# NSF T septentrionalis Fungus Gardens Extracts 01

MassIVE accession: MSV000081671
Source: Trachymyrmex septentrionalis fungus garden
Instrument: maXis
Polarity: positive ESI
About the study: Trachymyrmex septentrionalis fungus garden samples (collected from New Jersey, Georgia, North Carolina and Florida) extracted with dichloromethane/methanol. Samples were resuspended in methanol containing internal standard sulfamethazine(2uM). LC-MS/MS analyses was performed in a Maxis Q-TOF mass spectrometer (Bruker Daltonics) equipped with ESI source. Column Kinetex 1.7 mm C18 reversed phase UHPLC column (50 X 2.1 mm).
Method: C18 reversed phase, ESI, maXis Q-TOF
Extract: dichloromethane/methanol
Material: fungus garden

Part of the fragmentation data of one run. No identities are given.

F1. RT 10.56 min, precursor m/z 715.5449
(181.0690, 50)
(187.0987, 49)
(195.0000, 77)
(203.1864, 104)
(212.0769, 51)
(225.0893, 215)
(227.1048, 76)
(251.1049, 150)
(251.1303, 82)
(273.1897, 40)
(276.1120, 43)
(299.2740, 41)
(345.1741, 86)
(346.2397, 41)
(441.2146, 41)
(497.2726, 63)
(713.4657, 1000)
(715.5352, 90)

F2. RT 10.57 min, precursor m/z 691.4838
(189.0874, 104)
(199.1672, 111)
(259.2554, 117)
(277.1460, 101)
(327.0805, 312)
(362.1961, 95)
(439.2069, 355)
(440.2054, 206)
(453.2190, 625)
(480.3382, 199)
(495.2634, 93)
(565.3387, 965)
(565.5897, 91)
(566.3491, 628)
(567.3460, 217)
(579.3658, 580)
(580.3660, 155)
(691.4889, 1000)

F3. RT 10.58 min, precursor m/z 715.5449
(187.0743, 81)
(189.0676, 41)
(189.1614, 36)
(203.1946, 40)
(217.1962, 63)
(225.0890, 168)
(239.1058, 35)
(251.1026, 112)
(252.1075, 33)
(253.1634, 32)
(257.2305, 50)
(289.1914, 45)
(294.1449, 32)
(301.1787, 36)
(319.1735, 37)
(523.4796, 56)
(550.3857, 32)
(713.4662, 1000)

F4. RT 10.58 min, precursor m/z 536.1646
(221.0845, 103)
(225.0420, 132)
(281.0507, 394)
(282.0484, 116)
(282.2806, 132)
(299.0622, 1000)
(300.0622, 332)
(301.0612, 165)
(326.9727, 136)
(327.9764, 114)
(344.9738, 194)
(346.9782, 68)
(359.0244, 91)
(360.0274, 73)
(399.0053, 69)
(415.0335, 173)
(416.0359, 92)
(417.0314, 63)

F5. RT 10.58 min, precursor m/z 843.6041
(278.1427, 31)
(339.1152, 30)
(341.1535, 30)
(343.1279, 29)
(346.1571, 35)
(425.2166, 30)
(437.2975, 34)
(454.2778, 34)
(501.3632, 29)
(604.8932, 30)
(647.4906, 24)
(731.4628, 39)
(738.5888, 32)
(761.6042, 156)
(783.5846, 193)
(784.5829, 68)
(841.5576, 29)
(843.6083, 1000)

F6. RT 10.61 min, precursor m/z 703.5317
(177.0886, 694)
(193.1201, 304)
(194.1167, 87)
(239.1251, 73)
(265.1792, 539)
(266.1799, 202)
(273.1083, 78)
(337.2353, 1000)
(338.2374, 131)
(353.2697, 124)
(425.3221, 190)
(438.2898, 92)
(497.3722, 109)
(498.3892, 119)
(550.4071, 138)
(579.3663, 107)
(594.4014, 214)
(603.5356, 77)

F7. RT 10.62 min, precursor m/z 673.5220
(177.0884, 862)
(178.0888, 82)
(193.1189, 446)
(194.1239, 83)
(209.1499, 35)
(235.1657, 52)
(265.1779, 468)
(266.1774, 50)
(337.2353, 1000)
(338.2375, 154)
(355.2442, 58)
(373.2826, 138)
(374.2898, 52)
(425.3247, 122)
(426.3296, 56)
(497.3778, 247)
(498.3787, 73)
(671.5366, 499)

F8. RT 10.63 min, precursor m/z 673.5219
(177.0874, 943)
(178.0919, 107)
(193.1200, 490)
(194.1219, 90)
(265.1759, 530)
(266.1778, 44)
(337.2336, 1000)
(338.2402, 109)
(373.2823, 47)
(374.2913, 67)
(377.3150, 80)
(409.2906, 60)
(425.3264, 168)
(426.3225, 80)
(497.3813, 213)
(498.3877, 61)
(670.5061, 80)
(671.5336, 107)

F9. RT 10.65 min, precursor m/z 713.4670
(186.1301, 27)
(225.0978, 68)
(227.1039, 76)
(245.1144, 30)
(252.1152, 43)
(253.1180, 29)
(350.2032, 29)
(351.2151, 33)
(368.2150, 37)
(545.4921, 32)
(566.3530, 29)
(579.3386, 35)
(692.4929, 42)
(693.5157, 68)
(694.4915, 70)
(710.3699, 29)
(710.4735, 45)
(713.4653, 1000)

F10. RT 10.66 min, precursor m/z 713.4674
(211.1417, 17)
(225.0962, 18)
(253.1159, 20)
(259.2655, 20)
(350.1939, 17)
(363.2220, 21)
(475.4420, 18)
(523.4740, 21)
(528.2515, 17)
(544.3249, 17)
(566.3638, 18)
(580.3621, 34)
(581.3706, 18)
(692.4818, 30)
(693.4937, 61)
(694.4963, 19)
(695.3345, 17)
(713.4691, 1000)

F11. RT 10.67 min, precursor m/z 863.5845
(175.1521, 45)
(249.1158, 36)
(273.1139, 34)
(309.0953, 72)
(311.1122, 139)
(311.2555, 33)
(312.1120, 77)
(321.1600, 39)
(409.1896, 35)
(661.4671, 38)
(679.4679, 49)
(802.5790, 52)
(803.5568, 168)
(804.5925, 45)
(860.6226, 79)
(860.8495, 43)
(861.5754, 240)
(863.5837, 1000)

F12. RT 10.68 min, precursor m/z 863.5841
(247.0924, 42)
(249.1087, 39)
(257.2243, 50)
(273.0690, 35)
(293.1071, 36)
(294.1125, 41)
(311.1102, 102)
(312.1231, 45)
(332.2458, 32)
(337.1252, 41)
(461.3487, 31)
(801.5430, 53)
(802.5473, 38)
(803.5657, 57)
(804.5719, 94)
(859.6016, 58)
(861.5715, 115)
(863.5874, 1000)

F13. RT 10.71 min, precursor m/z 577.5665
(239.2353, 43)
(240.2409, 39)
(266.2435, 79)
(296.2913, 57)
(310.3071, 41)
(313.3246, 55)
(322.3103, 423)
(323.3161, 44)
(324.3261, 327)
(325.3414, 45)
(326.3311, 48)
(339.3386, 985)
(340.3406, 384)
(341.3518, 1000)
(342.3575, 206)
(560.3420, 44)
(562.6014, 41)
(577.5606, 58)

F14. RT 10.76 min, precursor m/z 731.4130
(216.1017, 136)
(279.1376, 244)
(322.2326, 151)
(338.2736, 131)
(363.2660, 129)
(391.2607, 1000)
(407.2115, 149)
(409.2683, 320)
(429.2572, 178)
(478.3408, 131)
(521.3972, 329)
(527.2979, 151)
(537.2817, 178)
(563.2267, 173)
(570.3123, 140)
(623.4715, 264)
(651.5333, 340)
(731.4124, 794)

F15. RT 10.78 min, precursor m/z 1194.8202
(563.2248, 185)
(675.3509, 320)
(676.3657, 297)
(729.2916, 569)
(730.2919, 534)
(731.3007, 152)
(731.4114, 523)
(732.4156, 193)
(785.3543, 1000)
(786.3679, 457)
(787.3640, 216)
(787.4730, 178)
(841.4226, 740)
(842.4167, 452)
(843.5323, 158)
(897.4734, 528)
(899.5996, 188)
(1194.8236, 475)

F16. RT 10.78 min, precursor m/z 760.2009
(223.0599, 205)
(225.0405, 349)
(253.0706, 128)
(281.0528, 146)
(299.0595, 554)
(301.0630, 107)
(355.0720, 1000)
(356.0649, 128)
(359.0272, 150)
(429.0949, 182)
(429.7890, 101)
(550.4284, 104)
(563.3608, 113)
(565.3420, 122)
(703.4739, 141)
(705.4818, 177)
(757.5599, 163)
(758.5765, 135)

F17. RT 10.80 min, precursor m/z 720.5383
(278.1407, 60)
(307.1445, 56)
(366.1516, 66)
(431.7752, 56)
(452.3046, 273)
(453.2264, 79)
(453.3018, 99)
(496.2826, 70)
(564.4291, 176)
(565.4357, 66)
(579.3463, 96)
(579.3973, 67)
(608.4153, 501)
(609.4124, 108)
(705.4974, 253)
(717.5128, 57)
(718.5621, 74)
(720.5390, 1000)

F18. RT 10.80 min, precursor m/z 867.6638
(274.1434, 166)
(311.1150, 231)
(312.1144, 143)
(316.1541, 110)
(318.1662, 105)
(334.1713, 184)
(344.1472, 107)
(352.1816, 145)
(360.1448, 125)
(362.1586, 1000)
(363.1589, 115)
(380.1714, 624)
(436.2343, 192)
(804.5639, 158)
(812.6028, 97)
(863.5783, 239)
(864.5712, 194)
(865.6716, 194)

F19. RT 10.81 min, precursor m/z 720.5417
(278.1549, 39)
(324.1557, 43)
(390.2616, 71)
(393.2823, 40)
(452.2993, 136)
(454.2732, 45)
(496.2891, 152)
(548.3928, 75)
(549.4165, 41)
(564.4326, 71)
(565.4267, 38)
(566.4239, 39)
(579.3510, 101)
(608.4138, 422)
(609.4156, 175)
(610.4137, 48)
(705.4946, 107)
(720.5420, 1000)

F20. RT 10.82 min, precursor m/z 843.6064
(193.1356, 130)
(243.2043, 48)
(277.1600, 49)
(279.2312, 48)
(291.1202, 50)
(381.2420, 48)
(457.1870, 84)
(563.2226, 168)
(564.2293, 45)
(619.2912, 54)
(620.3080, 64)
(649.4760, 69)
(761.6045, 80)
(777.5289, 50)
(783.5836, 165)
(784.6010, 82)
(785.6036, 92)
(843.6083, 1000)

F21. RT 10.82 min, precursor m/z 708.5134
(170.9986, 40)
(269.0017, 55)
(327.0711, 40)
(327.1661, 39)
(439.2112, 105)
(453.2170, 180)
(454.2262, 80)
(565.3400, 392)
(566.3430, 191)
(579.3642, 310)
(580.3625, 140)
(581.3659, 57)
(583.3118, 41)
(691.4810, 1000)
(692.4877, 476)
(693.4904, 110)
(705.5039, 140)
(706.5244, 131)

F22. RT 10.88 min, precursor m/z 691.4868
(228.0814, 59)
(327.0779, 207)
(439.1902, 61)
(453.2183, 137)
(465.2499, 181)
(466.2474, 63)
(527.3512, 102)
(549.2555, 54)
(565.3534, 189)
(566.3450, 86)
(577.3682, 353)
(577.4385, 79)
(579.3652, 194)
(580.3597, 107)
(648.9963, 61)
(688.5302, 53)
(689.4973, 1000)
(691.4967, 263)

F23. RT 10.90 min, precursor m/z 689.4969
(223.0594, 63)
(240.0565, 59)
(327.0746, 36)
(395.3889, 36)
(439.2039, 65)
(453.2254, 78)
(465.2626, 46)
(543.2578, 53)
(565.3375, 119)
(566.3426, 34)
(577.3685, 319)
(578.3763, 58)
(579.3500, 105)
(580.3769, 30)
(591.3563, 32)
(669.4148, 48)
(670.4175, 38)
(689.4930, 1000)

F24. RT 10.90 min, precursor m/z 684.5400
(193.0494, 111)
(195.0671, 153)
(221.0448, 523)
(222.0500, 65)
(239.0536, 1000)
(239.0932, 70)
(240.0568, 230)
(241.0724, 115)
(253.1087, 74)
(295.1205, 166)
(313.1243, 70)
(479.2369, 73)
(505.3633, 70)
(565.3350, 82)
(591.4064, 82)
(669.4088, 162)
(670.4039, 119)
(681.4161, 162)

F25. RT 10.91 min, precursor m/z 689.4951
(223.0563, 22)
(239.0537, 16)
(241.0848, 20)
(327.0750, 40)
(439.2058, 41)
(453.2160, 61)
(465.2470, 44)
(543.2596, 25)
(565.3450, 33)
(566.3465, 31)
(577.3675, 225)
(578.3696, 73)
(579.3504, 29)
(579.3835, 33)
(669.4060, 49)
(670.4049, 33)
(687.5435, 19)
(689.4958, 1000)

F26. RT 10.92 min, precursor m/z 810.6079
(186.0760, 663)
(204.0845, 1000)
(241.1042, 103)
(267.0828, 110)
(288.2277, 110)
(311.0786, 136)
(365.1899, 105)
(377.1952, 90)
(424.2675, 97)
(507.2998, 146)
(640.5067, 91)
(671.6840, 99)
(691.4651, 101)
(700.5123, 93)
(783.5864, 95)
(806.5729, 496)
(807.5784, 413)
(808.5914, 229)

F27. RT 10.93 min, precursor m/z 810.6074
(186.0771, 483)
(204.0857, 1000)
(205.0886, 148)
(227.2000, 95)
(267.0932, 98)
(311.0750, 176)
(313.0890, 188)
(327.3123, 95)
(336.1431, 95)
(341.3088, 97)
(392.1982, 102)
(550.3406, 116)
(691.4958, 203)
(752.5268, 87)
(756.4809, 102)
(806.5736, 164)
(807.5824, 253)
(808.5781, 110)

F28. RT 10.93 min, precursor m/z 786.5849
(204.0855, 23)
(245.2256, 17)
(247.1580, 36)
(279.0851, 16)
(290.1385, 22)
(291.1436, 15)
(309.2793, 44)
(310.2770, 15)
(336.1422, 36)
(337.1479, 25)
(488.2973, 17)
(506.3273, 16)
(536.3413, 16)
(562.3519, 18)
(618.4462, 15)
(674.4673, 41)
(784.5704, 169)
(786.5838, 1000)

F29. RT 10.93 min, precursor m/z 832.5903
(223.1423, 46)
(279.1913, 32)
(320.1906, 32)
(347.1935, 34)
(373.0272, 34)
(429.2757, 31)
(450.3258, 45)
(493.4250, 36)
(550.3295, 43)
(551.3262, 66)
(558.4098, 46)
(565.3439, 30)
(580.3661, 32)
(619.5367, 33)
(705.4943, 34)
(706.5079, 30)
(737.4697, 37)
(832.5845, 1000)

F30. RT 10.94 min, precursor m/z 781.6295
(244.1316, 324)
(245.1339, 94)
(246.1490, 388)
(247.1556, 257)
(275.1433, 124)
(290.1403, 463)
(291.1431, 152)
(292.1535, 220)
(307.2570, 68)
(308.1475, 88)
(309.2756, 75)
(316.1169, 237)
(318.1318, 202)
(334.1296, 314)
(336.1446, 1000)
(337.1489, 227)
(352.1515, 79)
(579.4476, 69)

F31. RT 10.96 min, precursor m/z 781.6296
(218.1531, 87)
(244.1317, 343)
(246.1494, 420)
(262.1399, 64)
(272.1286, 60)
(274.1454, 118)
(290.1396, 527)
(297.0978, 57)
(308.1530, 101)
(316.1166, 240)
(318.1364, 183)
(319.1326, 67)
(334.1249, 214)
(336.1450, 1000)
(337.1472, 258)
(354.1544, 102)
(392.2034, 199)
(672.4329, 66)

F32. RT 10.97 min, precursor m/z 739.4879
(186.2185, 22)
(224.0899, 20)
(241.0661, 24)
(256.0939, 19)
(257.2303, 25)
(279.1360, 54)
(309.2811, 165)
(310.2771, 53)
(313.2122, 22)
(391.2548, 84)
(392.2611, 21)
(409.2685, 45)
(521.3897, 49)
(735.5780, 30)
(736.5865, 39)
(736.8026, 19)
(737.4820, 22)
(739.4891, 1000)

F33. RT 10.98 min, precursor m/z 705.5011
(207.2102, 62)
(318.1900, 94)
(327.0778, 248)
(355.0756, 106)
(436.2811, 66)
(439.2105, 225)
(453.2235, 660)
(454.2210, 95)
(565.3412, 213)
(566.3419, 124)
(577.3439, 103)
(579.3582, 1000)
(580.3622, 296)
(594.3840, 74)
(691.4745, 336)
(692.4858, 120)
(703.5120, 291)
(705.4949, 862)

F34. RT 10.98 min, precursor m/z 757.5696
(191.1441, 20)
(317.1436, 15)
(338.1773, 16)
(390.2668, 14)
(408.3070, 15)
(419.2285, 16)
(429.2711, 14)
(431.2495, 22)
(475.3274, 14)
(515.3000, 14)
(515.4146, 13)
(591.3106, 14)
(645.4462, 93)
(646.4479, 21)
(691.5151, 37)
(713.9477, 14)
(755.4501, 16)
(757.5693, 1000)

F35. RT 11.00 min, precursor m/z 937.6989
(279.2269, 85)
(284.1307, 75)
(455.1490, 92)
(466.2499, 79)
(467.2558, 75)
(517.3198, 74)
(577.4093, 73)
(578.5430, 77)
(749.9987, 73)
(786.5914, 209)
(787.5856, 75)
(854.7214, 96)
(879.7404, 1000)
(880.7468, 627)
(881.7516, 155)
(933.6442, 82)
(934.6645, 92)
(935.6963, 141)

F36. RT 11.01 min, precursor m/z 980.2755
(221.0817, 323)
(225.0451, 426)
(239.0936, 591)
(240.0878, 394)
(281.0514, 446)
(295.1055, 395)
(299.0629, 866)
(341.0155, 354)
(355.0706, 614)
(356.0697, 317)
(357.0694, 269)
(359.0299, 1000)
(415.0349, 405)
(429.0845, 647)
(430.0927, 338)
(431.0896, 249)
(503.1020, 338)
(504.1114, 272)

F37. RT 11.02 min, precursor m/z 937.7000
(215.1580, 67)
(232.0975, 58)
(253.1385, 54)
(353.2716, 48)
(389.1534, 52)
(411.2996, 50)
(575.4092, 123)
(601.3237, 46)
(623.5045, 81)
(785.5908, 76)
(786.5788, 119)
(787.5888, 68)
(788.5779, 52)
(879.7451, 1000)
(880.7437, 860)
(881.7436, 285)
(933.2211, 64)
(935.6841, 124)

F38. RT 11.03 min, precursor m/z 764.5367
(246.1472, 56)
(271.1046, 78)
(306.0900, 53)
(318.1298, 85)
(322.2069, 71)
(327.0873, 66)
(336.1412, 83)
(383.1451, 69)
(453.2152, 158)
(480.3349, 61)
(579.3692, 233)
(580.3577, 131)
(594.3782, 58)
(703.4827, 74)
(705.4998, 1000)
(706.4988, 409)
(707.5028, 152)
(727.4905, 112)

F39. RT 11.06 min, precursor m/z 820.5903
(204.0851, 42)
(255.1456, 13)
(281.2556, 13)
(432.3805, 13)
(453.2197, 16)
(538.3271, 26)
(539.3341, 33)
(540.3396, 36)
(564.3522, 29)
(565.3266, 18)
(579.3558, 18)
(680.5433, 15)
(689.4738, 13)
(705.4990, 22)
(764.5240, 13)
(818.5756, 19)
(818.6326, 13)
(820.5893, 1000)

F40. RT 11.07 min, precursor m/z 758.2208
(221.0833, 120)
(225.0416, 191)
(239.0937, 358)
(281.0544, 329)
(299.0631, 1000)
(301.0559, 129)
(341.0154, 285)
(344.9763, 131)
(355.0710, 395)
(356.0739, 131)
(359.0280, 609)
(360.0248, 279)
(415.0361, 302)
(416.0422, 121)
(417.0365, 166)
(429.0841, 224)
(430.0965, 135)
(431.0877, 136)

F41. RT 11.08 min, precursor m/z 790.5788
(234.0982, 38)
(250.0009, 27)
(265.1241, 27)
(283.2552, 29)
(291.1659, 27)
(297.0899, 22)
(305.1441, 26)
(333.1444, 28)
(445.2850, 66)
(502.3954, 26)
(579.3500, 35)
(678.4540, 43)
(705.5002, 31)
(731.5294, 27)
(786.5724, 68)
(787.5956, 47)
(788.6003, 40)
(790.5798, 1000)

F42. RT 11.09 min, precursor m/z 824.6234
(186.0769, 288)
(187.0859, 124)
(204.0883, 1000)
(205.0861, 378)
(233.1099, 91)
(291.2160, 94)
(357.2818, 85)
(368.2084, 147)
(453.2155, 82)
(524.3868, 87)
(579.3593, 111)
(705.5073, 182)
(706.5095, 94)
(820.5876, 895)
(821.6035, 745)
(821.6774, 100)
(822.5966, 495)
(823.0752, 105)

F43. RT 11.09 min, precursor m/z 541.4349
(175.0201, 82)
(261.1203, 540)
(262.1244, 91)
(385.1080, 140)
(388.9843, 145)
(397.3833, 80)
(401.2756, 1000)
(402.2874, 106)
(403.2775, 93)
(409.3829, 77)
(411.1880, 119)
(415.0231, 83)
(419.1862, 86)
(442.3001, 86)
(466.0995, 78)
(539.3544, 101)
(539.4325, 145)
(541.4406, 959)

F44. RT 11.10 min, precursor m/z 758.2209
(221.0812, 101)
(225.0413, 233)
(239.0946, 352)
(281.0504, 390)
(299.0615, 1000)
(300.0643, 267)
(301.0633, 143)
(341.0176, 276)
(344.9745, 108)
(355.0691, 395)
(356.0706, 125)
(359.0284, 585)
(360.0283, 136)
(415.0363, 469)
(416.0371, 185)
(417.0356, 120)
(429.0879, 193)
(503.1067, 133)

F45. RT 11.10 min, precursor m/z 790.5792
(250.1390, 31)
(279.0953, 31)
(311.0951, 34)
(333.1476, 30)
(413.1552, 29)
(425.3204, 32)
(445.2672, 36)
(504.3376, 43)
(531.4286, 34)
(548.3859, 42)
(648.0892, 36)
(650.4203, 35)
(678.4588, 29)
(705.4979, 36)
(706.5038, 29)
(729.4881, 25)
(786.5758, 44)
(790.5777, 1000)

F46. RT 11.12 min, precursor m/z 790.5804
(235.1008, 96)
(252.1221, 85)
(275.2050, 135)
(281.1024, 135)
(377.2548, 134)
(445.2719, 98)
(547.3776, 119)
(548.4200, 89)
(563.4985, 106)
(616.4438, 82)
(619.4920, 106)
(647.3824, 123)
(705.5029, 156)
(727.4908, 132)
(730.4672, 91)
(786.5505, 84)
(787.5886, 150)
(790.5842, 1000)

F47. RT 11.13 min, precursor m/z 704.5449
(245.1164, 291)
(276.1613, 180)
(286.1434, 953)
(304.1544, 667)
(322.1644, 988)
(323.1674, 245)
(327.0742, 168)
(350.1605, 545)
(434.2906, 817)
(435.2963, 248)
(453.2171, 845)
(454.2245, 206)
(462.2837, 922)
(546.4163, 281)
(579.3591, 1000)
(580.3635, 369)
(592.4187, 201)
(704.5410, 332)

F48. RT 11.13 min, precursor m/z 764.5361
(299.0644, 302)
(300.0661, 208)
(301.0599, 458)
(302.0605, 191)
(342.0186, 138)
(343.0146, 146)
(357.0654, 141)
(359.0259, 168)
(361.0275, 275)
(362.0226, 145)
(416.0358, 137)
(418.0338, 149)
(453.2206, 232)
(579.3584, 666)
(580.3627, 200)
(705.5006, 1000)
(706.5031, 387)
(707.5136, 175)

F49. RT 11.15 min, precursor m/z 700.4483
(245.1181, 238)
(286.1458, 565)
(304.1505, 335)
(322.1652, 669)
(327.0811, 145)
(350.1600, 288)
(431.1464, 176)
(434.2902, 574)
(453.2182, 288)
(462.2894, 527)
(479.2260, 251)
(557.2802, 236)
(579.3649, 437)
(580.3599, 299)
(605.3759, 274)
(683.4229, 1000)
(684.4301, 550)
(696.8220, 179)

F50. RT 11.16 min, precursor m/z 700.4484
(235.0677, 250)
(245.1172, 221)
(253.0739, 264)
(286.1484, 211)
(304.1551, 630)
(322.1649, 701)
(350.1596, 465)
(434.2935, 413)
(453.2190, 593)
(462.2942, 279)
(479.2392, 437)
(557.2780, 528)
(558.2859, 238)
(579.3602, 714)
(605.3727, 521)
(606.3784, 523)
(683.4180, 1000)
(684.4303, 440)

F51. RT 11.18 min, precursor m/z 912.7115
(207.1787, 74)
(213.1178, 77)
(213.1396, 96)
(262.1963, 104)
(307.2625, 1000)
(308.2699, 95)
(371.0988, 65)
(375.1725, 71)
(377.3028, 66)
(390.1556, 71)
(396.1488, 78)
(550.0218, 72)
(628.3851, 94)
(687.5683, 71)
(705.4440, 111)
(853.7487, 78)
(854.8746, 78)
(909.8311, 103)

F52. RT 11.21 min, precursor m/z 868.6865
(173.1241, 41)
(251.0757, 37)
(265.0705, 39)
(296.1071, 44)
(300.1037, 44)
(307.2629, 1000)
(308.2656, 116)
(309.2703, 53)
(338.1737, 49)
(351.2849, 71)
(394.2218, 129)
(524.3613, 53)
(525.3546, 39)
(525.3766, 41)
(727.4914, 40)
(729.5231, 41)
(865.0955, 42)
(866.6853, 41)

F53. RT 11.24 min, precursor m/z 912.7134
(207.1290, 130)
(207.1633, 117)
(305.2574, 176)
(307.2612, 1000)
(308.2633, 283)
(310.2782, 145)
(337.0943, 136)
(341.0119, 117)
(846.6083, 112)
(853.7343, 120)
(854.7067, 99)
(854.7399, 94)
(899.4832, 117)
(909.5611, 157)
(909.5944, 114)
(909.6389, 144)
(909.7593, 182)
(910.5621, 222)

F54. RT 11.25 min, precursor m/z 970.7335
(204.0531, 138)
(303.1597, 181)
(322.1266, 112)
(351.1061, 144)
(363.1372, 109)
(369.2893, 108)
(390.1477, 122)
(405.2286, 151)
(419.2272, 124)
(661.4208, 112)
(853.7374, 152)
(868.5837, 144)
(911.6799, 164)
(914.7866, 108)
(933.8439, 159)
(968.6136, 130)
(968.7295, 238)
(970.7327, 1000)

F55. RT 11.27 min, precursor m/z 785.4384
(217.1125, 173)
(257.0833, 94)
(320.2213, 138)
(350.1907, 181)
(369.2091, 106)
(383.1437, 97)
(415.2318, 87)
(465.1695, 96)
(480.3257, 644)
(518.8953, 108)
(591.5295, 145)
(610.4692, 111)
(705.4832, 195)
(727.4830, 1000)
(728.4862, 542)
(782.4504, 321)
(783.4568, 98)
(783.8371, 120)

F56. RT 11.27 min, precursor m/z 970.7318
(262.1461, 93)
(289.0995, 76)
(339.1016, 91)
(373.1456, 83)
(381.1590, 72)
(403.1247, 65)
(433.2360, 69)
(473.2280, 86)
(675.5126, 88)
(698.5968, 71)
(727.5123, 85)
(728.4976, 92)
(744.4751, 65)
(842.5515, 65)
(853.7547, 81)
(908.7561, 93)
(968.7267, 228)
(970.7303, 1000)

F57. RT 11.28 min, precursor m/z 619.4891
(192.1575, 120)
(203.1784, 167)
(251.0420, 115)
(293.0408, 117)
(309.2828, 114)
(336.3223, 234)
(337.3322, 167)
(350.3381, 100)
(353.3512, 459)
(367.3640, 103)
(380.3589, 108)
(430.8911, 119)
(514.4063, 115)
(557.4441, 146)
(598.5694, 138)
(617.4775, 542)
(617.6003, 115)
(619.4965, 1000)

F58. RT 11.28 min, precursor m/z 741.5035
(195.0609, 118)
(247.1204, 163)
(268.0661, 126)
(280.2643, 122)
(342.2431, 182)
(346.7547, 173)
(369.2529, 165)
(452.2991, 153)
(519.3674, 262)
(587.4197, 115)
(599.4973, 192)
(656.4958, 214)
(681.5526, 134)
(695.6401, 111)
(736.4653, 202)
(739.4161, 132)
(739.4887, 202)
(741.5068, 1000)

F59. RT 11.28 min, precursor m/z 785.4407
(254.0997, 75)
(274.0970, 75)
(323.2024, 81)
(371.1004, 90)
(407.3034, 111)
(467.2775, 79)
(480.3292, 227)
(481.3351, 135)
(580.3611, 201)
(607.3764, 100)
(612.4769, 74)
(727.4804, 943)
(728.4897, 1000)
(729.4837, 94)
(737.5008, 82)
(738.4966, 80)
(783.5187, 91)
(783.5861, 98)

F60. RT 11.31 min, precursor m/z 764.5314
(279.0798, 41)
(305.1275, 40)
(323.1004, 40)
(327.0823, 78)
(453.2151, 234)
(496.3315, 38)
(579.3610, 790)
(580.3594, 272)
(581.3651, 108)
(664.3337, 86)
(665.3229, 34)
(666.3260, 48)
(705.5023, 1000)
(706.5002, 583)
(707.5117, 85)
(708.5119, 38)
(719.3691, 47)
(727.4763, 220)

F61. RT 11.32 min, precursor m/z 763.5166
(349.1727, 51)
(453.2153, 210)
(455.2321, 57)
(495.2704, 61)
(496.2646, 59)
(551.3131, 72)
(579.3604, 213)
(580.3630, 173)
(605.2430, 47)
(607.3867, 94)
(608.3877, 49)
(664.3196, 260)
(665.3326, 119)
(666.3177, 94)
(705.5005, 1000)
(706.4944, 309)
(707.5051, 115)
(719.4792, 48)

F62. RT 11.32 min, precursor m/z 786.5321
(439.2027, 70)
(495.2632, 471)
(496.2645, 164)
(531.4094, 32)
(551.3278, 1000)
(552.3304, 311)
(607.3911, 779)
(608.3902, 546)
(609.3972, 91)
(663.4511, 200)
(664.4544, 168)
(706.5067, 38)
(727.4837, 78)
(728.4848, 61)
(784.3801, 36)

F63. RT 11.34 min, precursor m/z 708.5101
(453.2187, 269)
(454.2197, 106)
(495.2648, 498)
(496.2716, 202)
(551.3298, 1000)
(552.3316, 422)
(553.3307, 59)
(579.3573, 281)
(580.3632, 315)
(591.3567, 62)
(607.3896, 942)
(608.3923, 235)
(647.4206, 72)
(663.4491, 363)
(664.4542, 158)
(665.4692, 128)
(705.5032, 305)
(706.5007, 194)

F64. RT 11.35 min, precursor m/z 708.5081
(439.1998, 118)
(453.2179, 285)
(454.2207, 76)
(495.2634, 406)
(496.2678, 190)
(551.3259, 1000)
(552.3296, 406)
(553.3213, 67)
(579.3614, 336)
(580.3643, 239)
(607.3905, 733)
(608.3931, 213)
(647.4232, 66)
(663.4510, 214)
(664.4595, 109)
(687.4431, 66)
(705.5131, 207)
(706.4972, 193)

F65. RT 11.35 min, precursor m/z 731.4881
(495.2608, 66)
(551.3279, 145)
(552.3439, 36)
(607.2955, 31)
(607.3901, 97)
(647.4267, 67)
(648.4271, 70)
(649.4313, 42)
(686.4398, 414)
(687.4407, 423)
(688.4471, 120)
(691.4144, 71)
(720.3823, 79)
(722.3781, 62)
(727.4865, 459)
(728.4853, 1000)
(729.4910, 479)
(731.4787, 45)

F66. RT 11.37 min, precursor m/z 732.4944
(297.1286, 75)
(495.2735, 53)
(551.3210, 135)
(552.3461, 64)
(607.3845, 216)
(608.3846, 59)
(619.3644, 47)
(633.3986, 46)
(647.4323, 84)
(648.4380, 53)
(664.4494, 64)
(686.4445, 51)
(705.4743, 48)
(720.3785, 57)
(728.4832, 702)
(729.4885, 1000)
(729.5595, 80)
(730.4897, 328)

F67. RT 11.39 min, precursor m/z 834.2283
(221.0804, 127)
(223.0631, 108)
(225.0450, 318)
(239.0919, 272)
(281.0493, 257)
(285.0089, 226)
(299.0618, 431)
(300.0575, 220)
(341.0143, 127)
(355.0687, 1000)
(356.0717, 260)
(357.0684, 128)
(359.0264, 222)
(361.0234, 117)
(415.0305, 131)
(429.0834, 138)
(431.0973, 122)
(705.5035, 110)

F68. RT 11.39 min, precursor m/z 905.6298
(204.1053, 62)
(225.0419, 67)
(239.0965, 168)
(242.2851, 70)
(281.0525, 112)
(299.0608, 142)
(339.1050, 141)
(343.0046, 59)
(355.0685, 333)
(356.0669, 154)
(357.0662, 130)
(359.0255, 123)
(360.0312, 53)
(429.0865, 91)
(499.2716, 58)
(843.5884, 63)
(903.6147, 353)
(905.6332, 1000)

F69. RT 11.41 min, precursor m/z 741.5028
(370.2597, 33)
(429.3410, 49)
(445.3344, 39)
(495.0152, 40)
(629.4869, 48)
(632.4810, 71)
(637.4240, 38)
(685.4265, 192)
(685.5360, 81)
(686.4415, 77)
(724.5711, 35)
(727.5171, 84)
(737.5221, 42)
(737.7462, 35)
(738.5934, 54)
(738.6318, 62)
(739.4908, 82)
(741.5055, 1000)

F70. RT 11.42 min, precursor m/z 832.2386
(221.0852, 128)
(225.0432, 224)
(239.0940, 430)
(281.0515, 374)
(285.0086, 233)
(299.0621, 588)
(301.0613, 146)
(341.0151, 218)
(355.0704, 1000)
(356.0703, 427)
(357.0645, 195)
(359.0263, 281)
(361.0235, 113)
(415.0375, 371)
(429.0896, 178)
(705.4936, 125)
(706.4991, 133)
(829.6276, 105)

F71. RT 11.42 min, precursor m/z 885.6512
(179.1395, 55)
(182.1917, 37)
(183.1994, 38)
(217.1066, 90)
(280.1175, 39)
(378.2088, 48)
(423.2246, 39)
(447.2782, 44)
(519.3379, 66)
(520.3385, 50)
(533.7769, 40)
(535.7195, 50)
(705.5054, 60)
(714.5403, 41)
(827.6074, 43)
(883.6332, 71)
(883.7358, 45)
(885.6517, 1000)

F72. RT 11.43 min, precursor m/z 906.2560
(225.0431, 552)
(239.0963, 358)
(245.0964, 172)
(299.0604, 545)
(300.0607, 217)
(341.0176, 551)
(355.0714, 1000)
(356.0767, 354)
(359.0281, 790)
(373.0752, 260)
(415.0397, 232)
(429.0891, 641)
(430.0898, 352)
(431.0802, 193)
(489.0535, 188)
(903.6251, 606)
(904.6310, 581)
(904.6813, 272)

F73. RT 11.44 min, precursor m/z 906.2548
(221.0852, 177)
(239.0930, 607)
(281.0527, 223)
(299.0627, 447)
(300.0604, 305)
(341.0171, 220)
(355.0682, 1000)
(356.0691, 425)
(358.0678, 185)
(359.0275, 412)
(360.0251, 185)
(361.0236, 151)
(418.9892, 144)
(429.0875, 465)
(430.0935, 237)
(903.6212, 257)
(904.6209, 195)
(904.6863, 240)

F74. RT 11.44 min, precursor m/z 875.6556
(174.1019, 64)
(186.1232, 59)
(197.1522, 50)
(214.1098, 53)
(230.1096, 61)
(232.0847, 43)
(267.0844, 108)
(369.1663, 43)
(453.2192, 45)
(519.3546, 53)
(575.5012, 76)
(577.5118, 43)
(593.4020, 51)
(763.5271, 69)
(871.6188, 45)
(872.5413, 49)
(873.6388, 535)
(875.6595, 1000)
